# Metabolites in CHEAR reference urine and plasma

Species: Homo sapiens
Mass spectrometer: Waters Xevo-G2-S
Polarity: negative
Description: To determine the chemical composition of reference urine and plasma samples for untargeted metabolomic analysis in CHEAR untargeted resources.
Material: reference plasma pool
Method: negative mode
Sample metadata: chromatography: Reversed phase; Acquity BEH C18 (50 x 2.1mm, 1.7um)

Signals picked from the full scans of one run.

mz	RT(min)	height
659.003	1.75	8.6e3
163.000	1.75	8.5e3
755.016	1.75	8.0e3
543.032	1.75	7.9e3
448.982	1.75	7.7e3
494.987	1.75	7.6e3
937.044	1.75	7.0e3
182.988	1.75	6.9e3
420.983	1.75	6.8e3
903.044	1.75	6.4e3
703.037	1.75	6.1e3
625.017	1.77	1.4e4
256.986	1.77	1.3e4
415.008	1.77	1.3e4
331.004	1.77	1.2e4
807.042	1.77	1.2e4
605.015	1.77	1.2e4
355.017	1.77	1.2e4
611.011	1.77	1.2e4
543.006	1.77	1.2e4
725.017	1.77	1.2e4
799.021	1.77	1.2e4
773.031	1.77	1.1e4
178.995	1.77	1.0e4
695.033	1.77	1.0e4
595.007	1.77	1.0e4
771.044	1.77	9.6e3
476.990	1.77	9.6e3
691.008	1.77	9.1e3
508.995	1.77	8.9e3
501.026	1.77	8.7e3
270.979	1.77	8.6e3
873.046	1.77	8.5e3
763.030	1.77	8.4e3
493.021	1.77	8.4e3
641.005	1.77	8.3e3
295.005	1.77	8.3e3
199.004	1.77	8.2e3
366.978	1.77	8.1e3
144.991	1.77	7.1e3
592.997	1.77	6.3e3
223.000	1.79	1.5e4
607.012	1.79	1.4e4
238.995	1.79	1.4e4
463.014	1.79	1.4e4
419.003	1.79	1.4e4
591.012	1.79	1.3e4
513.003	1.79	1.3e4
583.006	1.79	1.2e4
168.991	1.79	1.2e4
705.036	1.79	1.2e4
587.025	1.79	1.2e4
597.003	1.79	1.1e4
221.007	1.79	1.0e4
474.988	1.79	1.0e4
757.014	1.79	9.7e3
457.019	1.79	9.6e3
631.007	1.79	9.5e3
444.996	1.79	9.2e3
731.032	1.79	9.1e3
735.036	1.79	7.9e3
190.993	1.79	7.9e3
721.030	1.79	7.6e3
409.015	1.79	6.5e3
867.017	1.79	6.3e3
931.052	1.79	6.2e3
615.041	1.79	5.9e3
471.004	1.80	1.5e4
571.010	1.80	1.4e4
426.988	1.80	1.3e4
511.003	1.80	1.3e4
598.998	1.80	1.3e4
589.025	1.80	1.2e4
413.018	1.80	1.2e4
342.986	1.80	1.2e4
216.991	1.80	1.2e4
645.028	1.80	1.1e4
552.996	1.80	1.0e4
869.019	1.80	1.0e4
747.036	1.80	9.5e3
877.025	1.80	9.3e3
654.997	1.80	8.8e3
719.005	1.80	8.7e3
575.028	1.80	8.6e3
452.983	1.80	7.8e3
863.039	1.80	7.2e3
859.052	1.80	7.0e3
797.038	1.80	6.5e3
365.000	1.82	1.4e4
509.006	1.82	1.3e4
266.987	1.82	1.2e4
412.996	1.82	1.2e4
265.148	1.82	1.1e4
545.018	1.82	1.1e4
745.011	1.82	1.0e4
248.998	1.82	9.9e3
785.025	1.82	9.6e3
813.047	1.82	8.3e3
887.023	1.82	7.2e3
807.006	1.82	5.7e3
153.019	1.84	1.4e4
465.304	1.84	1.3e4
226.018	1.84	1.1e4
567.003	1.84	1.1e4
805.040	1.84	1.1e4
801.021	1.84	8.9e3
246.007	1.84	8.7e3
414.998	1.86	1.4e4
564.997	1.86	1.1e4
711.007	1.86	7.7e3
657.039	1.86	7.7e3
673.026	1.86	7.1e3
745.046	1.86	6.3e3
517.006	1.87	1.3e4
801.039	1.87	1.2e4
789.028	1.87	1.1e4
653.027	1.87	1.0e4
477.009	1.87	8.6e3
769.013	1.87	7.9e3
546.989	1.87	7.5e3
709.020	1.89	1.4e4
713.014	1.89	1.4e4
613.006	1.89	1.1e4
857.035	1.89	9.6e3
825.020	1.89	8.7e3
902.594	1.89	8.4e3
599.019	1.89	7.3e3
695.044	1.89	7.1e3
500.985	1.89	6.3e3
671.044	1.89	6.2e3
376.988	1.91	1.2e4
689.016	1.91	1.2e4
783.022	1.91	1.2e4
807.018	1.91	1.1e4
609.043	1.91	9.4e3
929.027	1.91	9.2e3
320.983	1.91	8.3e3
703.016	1.91	8.0e3
155.874	1.91	7.9e3
777.007	1.91	7.7e3
719.047	1.91	7.3e3
831.013	1.91	5.7e3
310.994	1.93	1.4e4
272.996	1.93	1.4e4
559.004	1.93	1.3e4
119.035	1.93	1.3e4
817.036	1.93	1.2e4
607.028	1.93	1.0e4
735.003	1.93	9.2e3
765.008	1.93	8.5e3
887.049	1.93	8.4e3
747.019	1.93	8.0e3
561.015	1.94	1.3e4
697.021	1.94	1.3e4
583.031	1.94	1.2e4
673.020	1.94	1.2e4
288.991	1.94	1.1e4
701.013	1.94	1.0e4
538.997	1.94	1.0e4
513.027	1.94	1.0e4
667.007	1.94	8.9e3
791.022	1.94	8.5e3
473.011	1.96	1.4e4
440.994	1.96	1.3e4
285.126	1.96	1.3e4
525.024	1.96	1.3e4
506.993	1.96	1.1e4
368.984	1.96	1.0e4
545.037	1.96	9.6e3
448.989	1.96	9.5e3
401.012	1.96	8.3e3
563.024	1.98	1.5e4
412.990	1.98	1.3e4
653.014	1.98	1.3e4
835.023	1.98	1.2e4
827.580	1.98	1.2e4
270.982	1.98	1.2e4
751.026	1.98	1.2e4
381.023	1.98	1.1e4
663.028	1.98	1.1e4
803.042	1.98	1.0e4
823.051	1.98	1.0e4
951.048	1.98	1.0e4
703.038	1.98	9.7e3
733.046	1.98	9.6e3
661.023	2.00	1.4e4
659.038	2.00	1.4e4
719.018	2.00	1.4e4
497.014	2.00	1.2e4
745.026	2.00	1.2e4
767.036	2.00	1.2e4
432.995	2.00	1.2e4
236.998	2.00	1.0e4
693.032	2.00	1.0e4
823.019	2.00	9.8e3
791.054	2.00	9.7e3
765.047	2.00	9.2e3
787.004	2.00	8.3e3
937.024	2.00	8.3e3
632.998	2.00	8.0e3
197.005	2.00	7.7e3
733.004	2.00	7.2e3
599.010	2.01	1.4e4
515.006	2.01	1.4e4
801.032	2.01	1.4e4
101.024	2.01	1.4e4
397.013	2.01	1.4e4
737.030	2.01	1.4e4
853.043	2.01	1.3e4
509.023	2.01	1.3e4
651.009	2.01	1.3e4
418.995	2.01	1.2e4
691.048	2.01	1.2e4
111.009	2.01	1.2e4
376.998	2.01	1.1e4
435.008	2.01	1.1e4
641.001	2.01	1.1e4
741.044	2.01	1.1e4
657.003	2.01	1.1e4
429.003	2.01	1.0e4
565.008	2.01	1.0e4
540.996	2.01	1.0e4
339.011	2.01	1.0e4
635.020	2.01	9.9e3
717.007	2.01	9.8e3
879.034	2.01	9.8e3
487.030	2.01	9.4e3
755.042	2.01	9.4e3
841.028	2.01	8.9e3
751.051	2.01	8.3e3
659.049	2.01	7.9e3
424.983	2.01	7.7e3
573.006	2.03	1.4e4
537.015	2.03	1.4e4
683.025	2.03	1.3e4
299.018	2.03	1.2e4
553.031	2.03	1.2e4
516.999	2.03	1.2e4
581.027	2.03	1.2e4
498.990	2.03	1.1e4
410.996	2.03	1.1e4
791.027	2.03	1.1e4
753.028	2.03	1.0e4
329.013	2.03	1.0e4
491.031	2.03	9.8e3
775.043	2.03	9.1e3
517.028	2.03	7.6e3
672.996	2.03	7.4e3
681.031	2.03	7.4e3
649.012	2.05	1.4e4
597.010	2.05	1.4e4
591.024	2.05	1.3e4
607.020	2.05	1.3e4
567.024	2.05	1.3e4
452.997	2.05	1.2e4
643.021	2.05	1.2e4
323.016	2.05	1.2e4
771.014	2.05	1.2e4
459.017	2.05	1.1e4
815.042	2.05	1.1e4
651.029	2.05	1.1e4
212.998	2.05	1.1e4
444.991	2.05	1.1e4
617.008	2.05	1.0e4
532.998	2.05	1.0e4
683.008	2.05	1.0e4
871.033	2.05	1.0e4
909.038	2.05	9.7e3
715.051	2.05	9.7e3
445.020	2.05	9.6e3
527.043	2.05	9.4e3
735.044	2.05	9.4e3
751.012	2.05	9.3e3
647.041	2.05	8.7e3
819.012	2.05	8.1e3
355.002	2.06	1.4e4
719.034	2.06	1.4e4
559.016	2.06	1.4e4
741.016	2.06	1.4e4
472.994	2.06	1.3e4
675.013	2.06	1.3e4
607.011	2.06	1.3e4
389.015	2.06	1.2e4
773.007	2.06	1.1e4
889.043	2.06	1.1e4
394.989	2.06	1.0e4
797.023	2.06	1.0e4
377.013	2.06	9.7e3
543.002	2.06	9.3e3
426.987	2.06	9.0e3
583.008	2.06	8.8e3
604.992	2.06	7.8e3
658.991	2.06	7.8e3
576.990	2.06	7.4e3
393.004	2.08	1.4e4
354.984	2.08	1.4e4
304.989	2.08	1.4e4
877.045	2.08	1.4e4
735.011	2.08	1.3e4
595.001	2.08	1.2e4
773.047	2.08	1.2e4
477.029	2.08	1.2e4
653.040	2.08	1.1e4
281.008	2.08	1.0e4
743.023	2.08	1.0e4
907.031	2.08	1.0e4
411.019	2.08	9.9e3
737.008	2.08	9.8e3
705.004	2.08	9.8e3
583.041	2.08	9.7e3
590.994	2.08	9.7e3
458.990	2.08	9.3e3
471.019	2.08	9.1e3
921.056	2.08	9.1e3
467.020	2.08	8.9e3
551.040	2.08	8.8e3
915.038	2.08	8.1e3
727.051	2.08	8.0e3
771.046	2.08	7.8e3
547.035	2.08	7.7e3
783.053	2.08	7.6e3
547.009	2.10	1.4e4
685.019	2.10	1.4e4
411.003	2.10	1.4e4
528.999	2.10	1.4e4
629.015	2.10	1.4e4
291.011	2.10	1.4e4
248.998	2.10	1.4e4
669.026	2.10	1.3e4
514.996	2.10	1.3e4
805.027	2.10	1.3e4
519.016	2.10	1.3e4
563.001	2.10	1.3e4
283.003	2.10	1.2e4
381.003	2.10	1.2e4
580.998	2.10	1.2e4
691.023	2.10	1.2e4
763.018	2.10	1.1e4
779.020	2.10	1.1e4
220.986	2.10	1.1e4
342.984	2.10	1.0e4
731.039	2.10	1.0e4
683.042	2.10	1.0e4
821.042	2.10	9.7e3
502.993	2.10	9.6e3
288.989	2.10	9.6e3
330.983	2.10	9.4e3
486.992	2.10	9.2e3
388.997	2.10	9.2e3
278.983	2.10	9.1e3
929.026	2.10	9.1e3
681.008	2.10	8.6e3
609.046	2.10	8.3e3
216.991	2.10	8.3e3
445.003	2.10	8.3e3
331.008	2.10	7.8e3
855.033	2.10	7.5e3
358.993	2.11	1.4e4
312.988	2.11	1.2e4
687.009	2.11	1.1e4
259.005	2.11	1.1e4
707.036	2.11	1.1e4
484.991	2.11	1.1e4
495.001	2.11	1.0e4
703.046	2.11	1.0e4
783.024	2.11	9.6e3
539.018	2.11	9.2e3
388.987	2.11	9.1e3
405.020	2.11	9.1e3
554.995	2.11	7.8e3
859.037	2.11	7.5e3
515.022	2.11	7.3e3
789.054	2.11	7.2e3
440.994	2.13	1.4e4
443.001	2.13	1.4e4
549.027	2.13	8.8e3
852.594	2.15	1.4e4
850.575	2.16	1.0e4
697.009	2.18	5.2e3
854.609	2.20	1.2e4
465.019	2.20	1.0e4
583.013	2.20	9.0e3
513.029	2.20	8.0e3
561.032	2.20	6.6e3
319.002	2.22	1.2e4
577.032	2.22	1.1e4
715.037	2.22	7.4e3
429.006	2.24	1.4e4
421.002	2.24	1.4e4
481.013	2.24	1.3e4
613.019	2.24	1.2e4
414.992	2.24	1.1e4
513.003	2.24	1.1e4
416.987	2.24	1.1e4
759.036	2.24	1.1e4
747.021	2.24	9.1e3
615.030	2.24	8.6e3
439.011	2.24	7.4e3
329.009	2.24	7.4e3
386.980	2.24	5.9e3
